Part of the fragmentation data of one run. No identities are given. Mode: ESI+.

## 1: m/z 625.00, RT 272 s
m_z = np.array([613.3414, 614.3452, 273.1685, 311.1839, 591.3612, 615.3464, 133.0874, 608.3866, 351.1800, 201.0479, 279.0947, 453.1746, 180.0882, 84.9601, 613.5919, 177.1122, 274.1723, 205.0818, 449.3114, 410.1460, 89.0606, 389.1936, 419.1921, 112.1126, 484.1961, 386.1972, 91.0546, 592.3640])
I = np.array([100, 27, 21, 7, 6, 6, 6, 4, 3, 3, 3, 3, 3, 3, 3, 3, 3, 3, 2, 2, 2, 2, 2, 2, 2, 2, 2, 2])

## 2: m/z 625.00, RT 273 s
m_z = np.array([613.3412, 273.1682, 614.3445, 311.1837, 205.0806, 351.1795, 591.3598, 133.0866, 615.3458, 163.0334, 84.9603, 201.0484, 180.0888, 484.1952, 449.3103, 453.1727, 279.0944, 389.1949, 112.1126, 213.1250, 91.0550, 608.3846, 410.1450, 597.3107, 381.1875, 274.1726, 323.0924, 537.2527])
I = np.array([100, 25, 25, 15, 11, 6, 6, 6, 6, 6, 5, 5, 5, 5, 5, 5, 5, 5, 5, 4, 4, 4, 4, 4, 3, 3, 3, 3])

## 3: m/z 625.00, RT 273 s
m_z = np.array([613.3410, 205.0803, 273.1680, 311.1837, 614.3448, 163.0335, 351.1803, 201.0479, 84.9603, 279.0953, 449.3101, 389.1946, 599.2692, 112.1121, 484.1956, 210.1271, 523.2725, 399.1993, 597.3098, 114.0918, 479.2446, 337.2085, 91.0542, 229.1441, 381.1906, 537.2531, 348.2549, 180.0876])
I = np.array([100, 47, 44, 34, 26, 25, 18, 15, 14, 14, 14, 12, 11, 11, 11, 11, 11, 10, 10, 9, 9, 9, 9, 9, 9, 8, 8, 8])

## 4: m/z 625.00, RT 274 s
m_z = np.array([205.0799, 273.1680, 311.1833, 613.3415, 163.0334, 449.3098, 351.1795, 523.2717, 599.2686, 201.0484, 337.2079, 348.2537, 84.9601, 279.0958, 210.1263, 389.1944, 399.1991, 597.3107, 479.2461, 112.1123, 381.1894, 91.0544, 229.1445, 114.0920, 614.3445, 537.2524, 213.1241, 136.0215])
I = np.array([100, 83, 62, 58, 58, 33, 32, 31, 31, 28, 26, 26, 26, 26, 25, 23, 23, 23, 22, 19, 19, 18, 18, 18, 17, 17, 16, 16])

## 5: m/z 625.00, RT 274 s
m_z = np.array([273.1682, 205.0803, 311.1835, 163.0336, 449.3108, 599.2679, 523.2730, 351.1787, 337.2087, 201.0475, 279.0945, 399.1993, 479.2467, 84.9602, 348.2541, 210.1276, 537.2549, 389.1923, 597.3085, 112.1129, 114.0921, 91.0545, 613.3398, 213.1240, 381.1901, 621.3854, 309.1680, 136.0228])
I = np.array([100, 95, 67, 53, 45, 38, 38, 35, 34, 29, 26, 25, 25, 25, 24, 23, 21, 21, 21, 20, 19, 19, 19, 18, 17, 17, 17, 16])

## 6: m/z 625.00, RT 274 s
m_z = np.array([273.1685, 449.3106, 311.1838, 205.0802, 523.2737, 351.1802, 163.0334, 337.2074, 84.9601, 479.2471, 599.2689, 621.3860, 201.0487, 279.0939, 389.1949, 399.1997, 112.1128, 537.2542, 210.1283, 91.0551, 213.1246, 114.0919, 309.1689, 323.0919, 450.3139, 296.1479, 597.3097, 348.2534])
I = np.array([100, 60, 56, 53, 31, 25, 25, 24, 23, 23, 22, 21, 20, 20, 19, 19, 19, 18, 17, 17, 16, 15, 15, 15, 15, 15, 15, 14])

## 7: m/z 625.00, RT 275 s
m_z = np.array([273.1683, 449.3103, 311.1836, 621.3835, 523.2742, 205.0810, 479.2462, 201.0485, 351.1796, 279.0946, 389.1946, 84.9601, 296.1488, 537.2535, 465.2682, 323.0927, 450.3141, 213.1249, 112.1125, 493.2282, 381.1882, 309.1691, 163.0343, 599.2690, 173.0598, 91.0546, 337.2093, 399.1986])
I = np.array([100, 79, 52, 35, 33, 31, 27, 26, 25, 25, 21, 20, 20, 20, 19, 18, 18, 17, 17, 16, 16, 16, 15, 15, 15, 14, 14, 14])

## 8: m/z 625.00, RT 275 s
m_z = np.array([273.1683, 449.3107, 621.3855, 311.1837, 523.2738, 479.2467, 465.2686, 351.1801, 201.0486, 279.0947, 296.1483, 389.1941, 84.9603, 537.2542, 323.0916, 561.1757, 173.0598, 622.3878, 112.1128, 213.1245, 309.1678, 91.0549, 163.1225, 381.1895, 450.3148, 114.0924, 205.0815, 493.2288])
I = np.array([100, 80, 64, 54, 43, 41, 36, 31, 30, 30, 27, 26, 25, 25, 22, 22, 22, 21, 21, 21, 20, 19, 19, 19, 19, 18, 18, 18])

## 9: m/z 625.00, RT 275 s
m_z = np.array([621.3836, 273.1686, 479.2469, 465.2674, 449.3096, 311.1830, 523.2728, 351.1785, 296.1486, 389.1938, 163.1228, 201.0491, 493.2575, 84.9601, 279.0940, 263.2123, 112.1125, 561.1733, 537.2520, 309.1681, 173.0595, 213.1243, 91.0544, 381.1885, 228.0663, 399.1970, 622.3868, 365.1944])
I = np.array([100, 95, 80, 79, 77, 75, 67, 60, 53, 49, 47, 46, 46, 46, 45, 41, 40, 39, 38, 36, 35, 34, 33, 31, 29, 29, 29, 27])

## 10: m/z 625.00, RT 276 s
m_z = np.array([465.2680, 479.2467, 621.3848, 351.1783, 311.1832, 523.2734, 263.2129, 201.0484, 163.1227, 296.1481, 273.1679, 279.0953, 389.1956, 84.9601, 112.1130, 399.1996, 186.0917, 493.2357, 509.2921, 493.2637, 91.0550, 537.2531, 449.3101, 309.1674, 173.0600, 213.1246, 307.1527, 381.1888])
I = np.array([100, 85, 84, 65, 62, 57, 48, 46, 46, 45, 45, 42, 40, 39, 38, 37, 35, 35, 34, 34, 34, 34, 32, 30, 28, 27, 27, 26])

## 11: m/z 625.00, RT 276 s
m_z = np.array([465.2670, 479.2462, 621.3844, 186.0919, 351.1785, 311.1835, 509.2929, 523.2737, 493.2594, 201.0490, 84.9602, 399.1989, 112.1130, 279.0947, 537.2528, 214.1256, 389.1937, 91.0546, 163.1224, 263.2118, 296.1478, 309.1698, 466.2743, 115.0553, 173.0601, 213.1246, 365.1935, 307.1522])
I = np.array([100, 76, 62, 50, 48, 47, 37, 35, 35, 32, 30, 28, 27, 27, 27, 27, 27, 26, 26, 25, 24, 23, 21, 21, 20, 20, 20, 20])

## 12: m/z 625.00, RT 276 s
m_z = np.array([465.2673, 479.2471, 621.3840, 186.0923, 311.1839, 509.2929, 351.1787, 493.2578, 523.2730, 201.0483, 214.1238, 389.1938, 279.0945, 91.0545, 112.1124, 84.9600, 537.2524, 466.2726, 77.0396, 365.1931, 309.1679, 399.2013, 622.3870, 307.1534, 115.0543, 173.0601, 480.2484, 391.2294])
I = np.array([100, 60, 47, 42, 37, 30, 28, 26, 23, 23, 22, 21, 21, 20, 19, 19, 19, 19, 16, 16, 15, 15, 15, 14, 14, 14, 14, 14])

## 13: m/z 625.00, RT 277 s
m_z = np.array([465.2676, 479.2462, 621.3838, 186.0918, 311.1834, 351.1797, 509.2930, 201.0486, 523.2737, 466.2711, 91.0546, 622.3857, 84.9605, 214.1241, 493.2285, 537.2532, 279.0952, 389.1948, 77.0392, 365.1938, 495.2766, 391.2277, 309.1684, 493.2642, 112.1125, 480.2485, 123.0889, 307.1536])
I = np.array([100, 66, 59, 36, 33, 25, 21, 21, 21, 20, 20, 18, 17, 17, 17, 17, 17, 16, 16, 15, 15, 15, 15, 14, 14, 13, 13, 13])

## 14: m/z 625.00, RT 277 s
m_z = np.array([621.3839, 465.2674, 479.2467, 311.1831, 622.3865, 351.1786, 186.0916, 523.2722, 91.0543, 201.0491, 391.2294, 466.2716, 77.0390, 493.2601, 480.2469, 495.2779, 365.1941, 112.1124, 537.2530, 84.9600, 493.2249, 309.1679, 123.0912, 389.1946, 200.0717, 279.0946, 173.0593, 405.2083])
I = np.array([100, 100, 95, 35, 32, 31, 27, 25, 24, 23, 23, 22, 22, 21, 20, 20, 20, 20, 19, 19, 18, 17, 17, 17, 16, 16, 16, 15])

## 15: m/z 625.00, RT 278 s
m_z = np.array([479.2483, 621.3860, 465.2690, 77.0389, 84.9600, 91.0545, 112.1122, 622.3889, 351.1793, 311.1846, 200.0721, 365.1937, 493.2288, 79.0550, 123.0912, 480.2512, 391.2311, 116.0503, 279.0961, 405.2102, 201.0475, 523.2739, 173.0612, 537.2554, 115.0545, 452.2077, 389.1957, 309.1676])
I = np.array([100, 93, 78, 67, 50, 43, 32, 30, 29, 27, 23, 23, 22, 22, 21, 21, 20, 20, 19, 19, 18, 18, 17, 16, 15, 14, 14, 14])

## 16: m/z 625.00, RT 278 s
m_z = np.array([479.2466, 621.3837, 465.2671, 493.2321, 351.1781, 200.0713, 622.3868, 452.2045, 112.1125, 365.1932, 91.0547, 391.2292, 405.2079, 77.0392, 480.2497, 173.0604, 201.0486, 311.1825, 84.9600, 523.2718, 279.0944, 537.2525, 305.1009, 466.2711, 115.0538, 389.1946, 123.0911, 309.1685])
I = np.array([100, 90, 82, 32, 30, 28, 28, 25, 24, 23, 23, 22, 22, 20, 19, 19, 19, 19, 18, 17, 17, 17, 16, 15, 15, 13, 13, 13])

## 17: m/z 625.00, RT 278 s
m_z = np.array([465.2671, 479.2468, 621.3836, 200.0708, 452.2057, 351.1783, 112.1125, 622.3858, 405.2096, 493.2294, 466.2727, 422.2170, 365.1923, 391.2304, 311.1836, 91.0542, 201.0490, 305.1000, 279.0944, 84.9602, 173.0592, 480.2469, 149.0237, 115.0543, 537.2532, 389.1967, 77.0386, 309.1680])
I = np.array([100, 68, 67, 28, 27, 27, 26, 22, 22, 22, 21, 18, 18, 18, 18, 17, 16, 16, 16, 15, 14, 14, 14, 13, 12, 12, 11, 10])

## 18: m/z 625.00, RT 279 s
m_z = np.array([465.2675, 621.3839, 479.2468, 422.2182, 452.2049, 112.1125, 200.0718, 405.2110, 466.2721, 351.1783, 622.3881, 391.2301, 493.2299, 91.0550, 279.0946, 305.1008, 201.0490, 365.1933, 149.0246, 84.9605, 311.1843, 390.2263, 480.2488, 404.2073, 133.0869, 537.2537, 423.2249, 173.0596])
I = np.array([100, 58, 50, 36, 27, 26, 23, 22, 22, 21, 20, 19, 18, 17, 15, 15, 15, 14, 14, 13, 12, 12, 11, 11, 11, 10, 10, 9])

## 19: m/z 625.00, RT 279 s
m_z = np.array([465.2675, 621.3836, 422.2181, 479.2469, 112.1127, 452.2058, 405.2090, 200.0715, 622.3876, 391.2301, 351.1788, 305.1008, 404.2080, 466.2717, 390.2276, 91.0544, 493.2271, 311.1834, 149.0239, 84.9600, 365.1942, 386.1974, 133.0863, 279.0941, 201.0480, 423.2211, 434.3275, 453.2085])
I = np.array([100, 75, 58, 48, 33, 33, 26, 26, 24, 24, 23, 22, 22, 21, 19, 18, 16, 15, 15, 15, 15, 14, 14, 14, 13, 13, 12, 10])

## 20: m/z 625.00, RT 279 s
m_z = np.array([465.2676, 621.3836, 422.2172, 479.2472, 452.2050, 112.1125, 405.2091, 200.0708, 305.1006, 390.2271, 391.2303, 91.0546, 622.3862, 404.2072, 351.1787, 149.0237, 466.2719, 423.2214, 434.3260, 386.1965, 147.0449, 201.0486, 279.0955, 365.1943, 84.9598, 493.2277, 133.0859, 311.1823])
I = np.array([100, 89, 63, 52, 41, 38, 32, 32, 32, 30, 29, 28, 27, 23, 23, 21, 21, 19, 18, 18, 17, 17, 17, 17, 16, 16, 15, 14])

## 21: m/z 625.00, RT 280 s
m_z = np.array([465.2674, 621.3843, 452.2047, 479.2468, 422.2175, 200.0707, 390.2279, 305.1010, 405.2100, 91.0545, 112.1124, 391.2306, 147.0449, 622.3863, 466.2723, 149.0239, 351.1792, 133.0866, 386.1955, 365.1940, 493.2274, 84.9597, 404.2065, 453.2072, 307.1529, 201.0483, 434.3269, 279.0940])
I = np.array([100, 77, 55, 51, 47, 40, 37, 32, 31, 30, 30, 28, 25, 23, 21, 21, 19, 17, 16, 16, 16, 15, 15, 14, 14, 13, 13, 13])

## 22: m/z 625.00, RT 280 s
m_z = np.array([465.2675, 479.2464, 621.3837, 452.2053, 200.0712, 91.0547, 147.0448, 390.2267, 305.1005, 405.2089, 133.0872, 391.2298, 466.2715, 422.2182, 112.1122, 622.3876, 149.0240, 119.0499, 371.1687, 365.1940, 493.2272, 351.1783, 201.0493, 279.0950, 453.2087, 480.2483, 84.9599, 307.1527])
I = np.array([100, 49, 47, 42, 30, 30, 26, 23, 21, 21, 21, 20, 20, 18, 17, 16, 16, 15, 14, 14, 13, 13, 12, 12, 11, 10, 10, 10])

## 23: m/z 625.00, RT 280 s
m_z = np.array([465.2676, 479.2471, 621.3841, 91.0548, 147.0447, 452.2055, 371.1691, 466.2716, 200.0715, 133.0871, 405.2094, 365.1941, 119.0494, 391.2299, 493.2275, 305.1009, 390.2280, 112.1129, 351.1795, 480.2486, 224.1439, 481.2531, 149.0239, 622.3885, 201.0490, 279.0946, 523.2736, 89.0595])
I = np.array([100, 53, 32, 28, 26, 25, 21, 21, 18, 18, 17, 15, 14, 14, 14, 13, 12, 12, 11, 11, 11, 10, 10, 10, 9, 9, 9, 8])

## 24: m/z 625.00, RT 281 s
m_z = np.array([465.2679, 479.2475, 371.1683, 147.0445, 91.0546, 621.3835, 466.2718, 365.1937, 405.2093, 493.2276, 119.0497, 224.1439, 480.2479, 133.0874, 452.2052, 351.1794, 391.2292, 200.0712, 201.0485, 481.2519, 279.0945, 305.1008, 112.1122, 419.2237, 622.3868, 523.2735, 84.9598, 177.1114])
I = np.array([100, 63, 32, 30, 30, 26, 20, 18, 17, 16, 16, 15, 15, 14, 14, 12, 12, 11, 10, 10, 9, 9, 8, 8, 8, 8, 8, 7])

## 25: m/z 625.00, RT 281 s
m_z = np.array([465.2677, 479.2469, 371.1685, 147.0449, 91.0546, 621.3840, 119.0496, 365.1946, 493.2273, 466.2713, 405.2091, 480.2480, 224.1438, 562.3948, 279.0949, 454.3299, 351.1791, 201.0480, 391.2302, 481.2510, 84.9603, 133.0875, 112.1130, 523.2728, 305.1017, 419.2260, 317.1942, 537.2547])
I = np.array([100, 76, 48, 39, 38, 24, 21, 20, 20, 20, 18, 18, 18, 14, 11, 11, 11, 10, 10, 10, 10, 10, 10, 10, 9, 9, 9, 8])

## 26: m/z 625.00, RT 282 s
m_z = np.array([465.2674, 479.2469, 371.1682, 147.0445, 91.0545, 119.0493, 562.3941, 493.2274, 466.2715, 365.1944, 405.2085, 224.1440, 480.2472, 621.3837, 372.1724, 454.3278, 351.1777, 279.0948, 201.0481, 523.2739, 84.9599, 112.1124, 317.1933, 419.2244, 305.1001, 208.1124, 391.2302, 481.2458])
I = np.array([100, 79, 69, 47, 43, 24, 22, 22, 21, 20, 17, 17, 16, 16, 12, 12, 11, 11, 11, 10, 10, 10, 10, 10, 10, 9, 9, 9])

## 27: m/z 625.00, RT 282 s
m_z = np.array([465.2679, 371.1687, 479.2466, 147.0447, 91.0546, 119.0498, 466.2718, 562.3947, 493.2281, 365.1938, 480.2478, 405.2088, 372.1736, 317.1953, 224.1437, 305.0992, 112.1128, 84.9605, 201.0487, 208.1125, 621.3839, 351.1786, 279.0949, 149.0239, 391.2281, 454.3277, 523.2722, 307.1533])
I = np.array([100, 73, 60, 51, 48, 27, 21, 20, 20, 20, 14, 13, 13, 10, 10, 9, 9, 9, 8, 8, 8, 8, 8, 8, 7, 7, 7, 7])

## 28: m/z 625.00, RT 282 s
m_z = np.array([465.2677, 147.0446, 371.1685, 91.0547, 479.2470, 119.0497, 466.2712, 365.1942, 493.2296, 562.3939, 305.1006, 405.2087, 372.1732, 317.1948, 480.2487, 201.0503, 149.0236, 84.9599, 112.1127, 224.1442, 279.0943, 65.0388, 307.1526, 208.1127, 351.1782, 148.0479, 419.2232, 200.0712])
I = np.array([100, 69, 68, 64, 49, 38, 20, 20, 18, 17, 13, 13, 12, 11, 11, 10, 9, 9, 9, 9, 8, 8, 7, 7, 7, 7, 6, 6])

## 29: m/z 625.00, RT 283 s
m_z = np.array([147.0448, 465.2676, 91.0547, 119.0499, 371.1690, 479.2473, 365.1942, 466.2725, 305.1002, 200.0714, 317.1941, 405.2109, 493.2286, 149.0239, 562.3953, 65.0390, 201.0484, 112.1127, 480.2492, 279.0949, 224.1433, 84.9604, 372.1736, 148.0480, 208.1124, 419.1898, 300.0884, 307.1524])
I = np.array([100, 97, 88, 52, 52, 47, 24, 20, 18, 15, 14, 14, 14, 14, 13, 13, 11, 11, 10, 10, 10, 10, 9, 9, 9, 8, 8, 7])

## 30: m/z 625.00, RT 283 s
m_z = np.array([147.0446, 91.0547, 465.2675, 119.0496, 479.2467, 365.1942, 371.1694, 200.0714, 305.1005, 317.1943, 149.0237, 224.1437, 466.2721, 405.2091, 279.0941, 112.1124, 201.0481, 65.0391, 177.1033, 562.3949, 84.9598, 184.1126, 419.1921, 200.1440, 351.1798, 567.2999, 148.0480, 388.2118])
I = np.array([100, 97, 76, 58, 42, 32, 31, 30, 23, 19, 17, 16, 16, 15, 14, 13, 13, 13, 13, 12, 12, 11, 10, 10, 10, 9, 9, 9])

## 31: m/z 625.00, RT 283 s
m_z = np.array([147.0447, 91.0544, 465.2672, 119.0493, 200.0716, 365.1940, 479.2472, 305.1006, 184.1127, 200.1438, 317.1949, 149.0239, 224.1438, 185.1205, 388.2116, 371.1712, 279.0936, 112.1121, 177.1030, 405.2086, 84.9601, 201.0479, 419.1914, 562.3945, 567.2989, 351.1807, 307.1528, 469.3316])
I = np.array([100, 90, 56, 51, 49, 46, 41, 32, 31, 27, 27, 25, 21, 20, 19, 17, 17, 16, 16, 16, 16, 15, 15, 15, 14, 14, 14, 13])

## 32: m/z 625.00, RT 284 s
m_z = np.array([147.0444, 200.0712, 365.1939, 91.0546, 184.1122, 200.1438, 185.1207, 388.2123, 305.1009, 119.0496, 465.2680, 149.0246, 317.1929, 479.2472, 224.1432, 112.1125, 619.3845, 469.3320, 487.3426, 562.3940, 279.0935, 567.3004, 84.9598, 212.1436, 201.0479, 351.1787, 337.2108, 419.1925])
I = np.array([100, 94, 94, 91, 87, 77, 61, 55, 54, 51, 43, 42, 42, 38, 35, 34, 34, 34, 33, 33, 28, 28, 27, 26, 25, 25, 25, 24])

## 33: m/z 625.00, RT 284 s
m_z = np.array([184.1128, 200.0712, 200.1440, 365.1939, 388.2118, 185.1199, 487.3430, 91.0547, 469.3321, 619.3848, 147.0448, 305.1007, 562.3941, 317.1949, 212.1444, 149.0233, 112.1122, 419.1942, 307.1522, 451.3214, 567.2980, 84.9601, 279.0934, 389.2133, 471.3459, 119.0495, 351.1782, 201.0478])
I = np.array([100, 89, 84, 80, 65, 64, 42, 42, 42, 41, 37, 35, 34, 29, 25, 25, 24, 23, 22, 22, 22, 21, 20, 18, 18, 18, 18, 18])

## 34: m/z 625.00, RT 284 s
m_z = np.array([184.1127, 200.0711, 388.2126, 200.1436, 365.1941, 185.1204, 487.3423, 469.3321, 619.3851, 562.3935, 451.3214, 212.1444, 307.1525, 317.1942, 389.2126, 305.1008, 419.1970, 112.1123, 91.0547, 311.1834, 471.3459, 620.3895, 84.9604, 279.0938, 601.3738, 567.3000, 488.3453, 201.0491])
I = np.array([100, 98, 84, 83, 80, 61, 59, 59, 59, 31, 30, 25, 24, 23, 23, 22, 21, 20, 20, 20, 20, 19, 19, 18, 18, 17, 17, 17])

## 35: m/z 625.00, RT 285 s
m_z = np.array([200.0712, 388.2121, 365.1939, 487.3427, 619.3848, 184.1125, 469.3318, 200.1439, 185.1206, 451.3210, 620.3895, 307.1525, 389.2142, 471.3455, 212.1446, 601.3740, 488.3450, 470.3359, 317.1959, 419.1984, 112.1124, 562.3930, 366.1985, 621.3965, 311.1826, 453.3366, 279.0946, 205.1593])
I = np.array([100, 92, 70, 65, 65, 64, 63, 53, 39, 32, 24, 23, 22, 22, 21, 20, 19, 19, 18, 18, 17, 16, 16, 15, 15, 15, 15, 15])

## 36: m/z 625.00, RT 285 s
m_z = np.array([200.0712, 388.2123, 365.1939, 487.3423, 619.3857, 469.3318, 184.1124, 471.3460, 200.1440, 451.3206, 389.2148, 185.1212, 307.1530, 603.3890, 453.3360, 621.3974, 620.3893, 601.3735, 488.3460, 112.1125, 470.3360, 212.1439, 317.1933, 419.1967, 205.1590, 366.1976, 509.2928, 489.3547])
I = np.array([100, 98, 73, 52, 51, 48, 35, 31, 31, 27, 24, 22, 22, 22, 20, 20, 20, 17, 16, 16, 15, 14, 14, 14, 14, 14, 13, 13])

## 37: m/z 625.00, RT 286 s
m_z = np.array([200.0712, 388.2123, 365.1941, 471.3477, 603.3895, 453.3365, 487.3417, 619.3852, 469.3315, 621.3999, 307.1530, 489.3568, 509.2927, 389.2144, 184.1128, 451.3210, 523.2733, 200.1439, 112.1126, 212.1438, 435.3270, 317.1950, 472.3509, 185.1236, 366.1971, 604.3933, 620.3907, 205.1595])
I = np.array([100, 89, 78, 60, 37, 36, 36, 36, 35, 33, 25, 22, 21, 21, 20, 19, 18, 18, 17, 16, 16, 16, 16, 16, 15, 15, 14, 13])

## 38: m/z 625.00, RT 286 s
m_z = np.array([200.0714, 365.1940, 471.3469, 388.2121, 603.3899, 453.3376, 621.3997, 509.2930, 489.3577, 523.2723, 307.1523, 472.3516, 469.3317, 487.3420, 435.3263, 619.3843, 317.1947, 604.3926, 212.1439, 311.1834, 331.1735, 279.0943, 622.4048, 562.3935, 567.2985, 207.1752, 112.1122, 201.0478])
I = np.array([100, 88, 86, 76, 57, 57, 50, 44, 35, 33, 31, 26, 26, 26, 25, 23, 22, 22, 21, 20, 19, 19, 18, 18, 18, 18, 17, 17])

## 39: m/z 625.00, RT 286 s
m_z = np.array([509.2937, 365.1942, 471.3482, 200.0714, 603.3901, 523.2732, 621.4008, 453.3370, 388.2125, 307.1525, 489.3570, 311.1833, 562.3943, 317.1948, 212.1438, 357.2043, 112.1128, 84.9603, 331.1729, 472.3511, 201.0482, 435.3264, 567.2994, 279.0953, 443.2263, 581.2798, 537.2534, 604.3917])
I = np.array([100, 99, 98, 81, 61, 60, 59, 58, 49, 42, 37, 36, 32, 31, 30, 30, 29, 27, 27, 27, 27, 27, 26, 26, 26, 24, 23, 23])

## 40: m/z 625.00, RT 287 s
m_z = np.array([509.2940, 523.2725, 365.1943, 471.3470, 311.1829, 307.1523, 562.3937, 357.2035, 603.3900, 200.0709, 453.3373, 621.3997, 443.2259, 212.1444, 279.0938, 201.0485, 84.9598, 567.2996, 112.1125, 317.1947, 331.1729, 510.2966, 581.2790, 489.3587, 91.0546, 537.2518, 513.1945, 291.1216])
I = np.array([100, 69, 69, 47, 41, 35, 33, 31, 31, 31, 30, 28, 27, 27, 25, 24, 24, 23, 23, 23, 22, 22, 20, 20, 20, 18, 18, 17])

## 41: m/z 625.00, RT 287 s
m_z = np.array([509.2934, 523.2733, 365.1936, 311.1839, 562.3935, 307.1523, 212.1441, 513.1955, 357.2035, 537.2570, 84.9601, 567.2990, 201.0486, 443.2264, 471.3470, 291.1200, 112.1125, 331.1745, 279.0939, 539.3030, 91.0549, 317.1951, 581.2800, 510.2968, 524.2763, 133.0869, 114.0918, 351.0867])
I = np.array([100, 92, 67, 50, 48, 40, 33, 31, 30, 29, 28, 27, 27, 26, 26, 24, 24, 24, 23, 22, 21, 20, 20, 19, 19, 18, 16, 15])

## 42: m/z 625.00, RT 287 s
m_z = np.array([523.2723, 509.2932, 562.3942, 365.1945, 311.1828, 212.1433, 307.1520, 513.1957, 291.1210, 537.2542, 201.0492, 84.9603, 331.1743, 279.0940, 581.2792, 443.2262, 563.3964, 567.2973, 357.2037, 524.2746, 112.1123, 317.1931, 525.2825, 91.0547, 362.1923, 510.2965, 539.3027, 133.0850])
I = np.array([100, 83, 67, 58, 43, 39, 37, 31, 28, 27, 25, 25, 24, 23, 22, 20, 20, 20, 20, 20, 19, 19, 18, 18, 17, 16, 16, 15])

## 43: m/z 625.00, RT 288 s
m_z = np.array([523.2728, 562.3941, 509.2934, 365.1938, 212.1442, 311.1832, 291.1207, 563.3969, 307.1506, 537.2534, 133.0866, 331.1742, 525.2833, 362.1920, 279.0946, 84.9598, 524.2761, 201.0483, 112.1126, 513.1949, 581.2776, 337.1634, 317.1940, 510.2968, 569.3123, 114.0916, 567.2986, 91.0545])
I = np.array([100, 84, 80, 64, 39, 30, 26, 26, 26, 26, 24, 22, 21, 21, 20, 20, 20, 19, 18, 18, 17, 17, 15, 15, 14, 14, 13, 13])

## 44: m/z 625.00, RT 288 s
m_z = np.array([509.2936, 562.3945, 523.2731, 365.1938, 212.1440, 133.0867, 291.1213, 362.1919, 307.1525, 563.3976, 525.2836, 537.2535, 201.0477, 510.2982, 311.1841, 331.1742, 279.0946, 84.9602, 524.2753, 569.3148, 112.1129, 337.1639, 91.0548, 435.2570, 366.1982, 89.0602, 581.2789, 128.0641])
I = np.array([100, 89, 84, 77, 34, 29, 28, 27, 26, 26, 24, 23, 21, 21, 20, 20, 20, 18, 18, 17, 17, 17, 16, 14, 14, 13, 13, 13])

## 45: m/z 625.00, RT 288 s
m_z = np.array([365.1941, 509.2928, 562.3936, 523.2720, 307.1517, 212.1441, 537.2546, 510.2966, 563.3975, 525.2820, 133.0872, 362.1908, 337.1636, 84.9603, 279.0935, 201.0477, 366.1978, 291.1215, 524.2751, 112.1123, 331.1732, 443.2269, 435.2576, 569.3149, 114.0922, 351.0875, 311.1821, 91.0539])
I = np.array([100, 99, 73, 73, 30, 29, 25, 22, 22, 21, 21, 20, 19, 19, 19, 19, 18, 17, 16, 15, 15, 15, 14, 14, 13, 13, 13, 13])

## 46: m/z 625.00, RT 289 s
m_z = np.array([365.1938, 509.2931, 523.2723, 562.3937, 307.1522, 366.1975, 537.2534, 510.2962, 201.0483, 279.0939, 443.2267, 212.1427, 84.9600, 112.1123, 563.3968, 337.1628, 347.1839, 525.2810, 435.2555, 231.1711, 133.0867, 535.2519, 91.0542, 351.0867, 524.2754, 309.1679, 114.0919, 463.2181])
I = np.array([100, 91, 52, 47, 26, 19, 19, 18, 17, 17, 16, 16, 16, 15, 14, 14, 13, 13, 13, 13, 12, 12, 12, 12, 11, 11, 11, 11])

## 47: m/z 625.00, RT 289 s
m_z = np.array([365.1939, 509.2935, 523.2726, 562.3940, 307.1522, 535.2509, 510.2965, 537.2535, 366.1980, 279.0935, 201.0491, 84.9602, 443.2269, 450.2967, 112.1129, 435.2566, 209.2013, 91.0545, 449.2380, 351.0870, 347.1841, 524.2758, 231.1715, 212.1444, 115.0547, 367.2060, 114.0918, 309.1671])
I = np.array([100, 92, 45, 31, 28, 20, 20, 18, 18, 16, 16, 14, 13, 12, 12, 11, 11, 11, 11, 11, 11, 10, 10, 10, 10, 10, 9, 9])

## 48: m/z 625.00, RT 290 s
m_z = np.array([509.2932, 365.1940, 523.2731, 535.2527, 510.2965, 307.1522, 562.3938, 450.2941, 366.1973, 84.9603, 209.2018, 537.2537, 201.0485, 279.0942, 435.2550, 91.0548, 347.1831, 112.1126, 449.2359, 351.0860, 309.1670, 114.0916, 567.2994, 493.2584, 367.2068, 105.0707, 524.2751, 115.0540])
I = np.array([100, 78, 37, 25, 22, 21, 20, 15, 15, 13, 12, 12, 11, 11, 11, 10, 10, 10, 9, 9, 8, 8, 8, 8, 7, 7, 7, 7])

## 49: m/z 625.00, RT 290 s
m_z = np.array([509.2932, 365.1937, 523.2725, 535.2513, 510.2969, 562.3931, 307.1526, 450.2950, 366.1970, 209.2014, 537.2523, 84.9598, 201.0491, 279.0933, 435.2564, 347.1819, 145.0750, 600.2437, 309.1679, 91.0550, 449.2357, 524.2755, 112.1127, 114.0913, 536.2552, 525.2675, 351.0876, 493.2595])
I = np.array([100, 66, 33, 25, 22, 17, 16, 15, 12, 11, 9, 9, 8, 8, 8, 8, 8, 7, 7, 7, 7, 7, 6, 6, 6, 6, 6, 6])

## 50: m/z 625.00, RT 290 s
m_z = np.array([509.2932, 365.1938, 523.2727, 535.2520, 510.2971, 562.3932, 307.1519, 366.1970, 450.2938, 209.2013, 600.2439, 537.2536, 524.2756, 347.1833, 435.2571, 201.0497, 145.0758, 84.9601, 279.0931, 525.2687, 449.2366, 351.0869, 91.0541, 536.2563, 493.2618, 118.0656, 309.1678, 112.1124])
I = np.array([100, 72, 37, 22, 22, 20, 16, 13, 11, 10, 9, 9, 8, 8, 8, 8, 7, 7, 7, 6, 6, 6, 6, 6, 6, 6, 6, 6])

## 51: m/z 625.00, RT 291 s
m_z = np.array([365.1941, 509.2937, 523.2728, 562.3936, 510.2967, 535.2523, 307.1523, 366.1980, 600.2438, 524.2756, 347.1834, 537.2543, 351.0866, 84.9602, 209.2018, 201.0485, 450.2945, 435.2563, 279.0941, 91.0545, 563.3956, 449.2361, 493.2607, 567.2970, 145.0753, 525.2720, 423.2391, 112.1127])
I = np.array([100, 98, 50, 25, 22, 20, 20, 18, 15, 13, 12, 11, 9, 9, 9, 9, 9, 8, 8, 7, 7, 7, 7, 7, 7, 6, 6, 6])

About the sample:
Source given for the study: cover crops
Sample: material: root exudate; setting: hydroponic; method: UPLC T3 column, positive mode, Q-TOF DIA
Dataset: CoverCrop RootExudates LCMS/MS DIA
Accession: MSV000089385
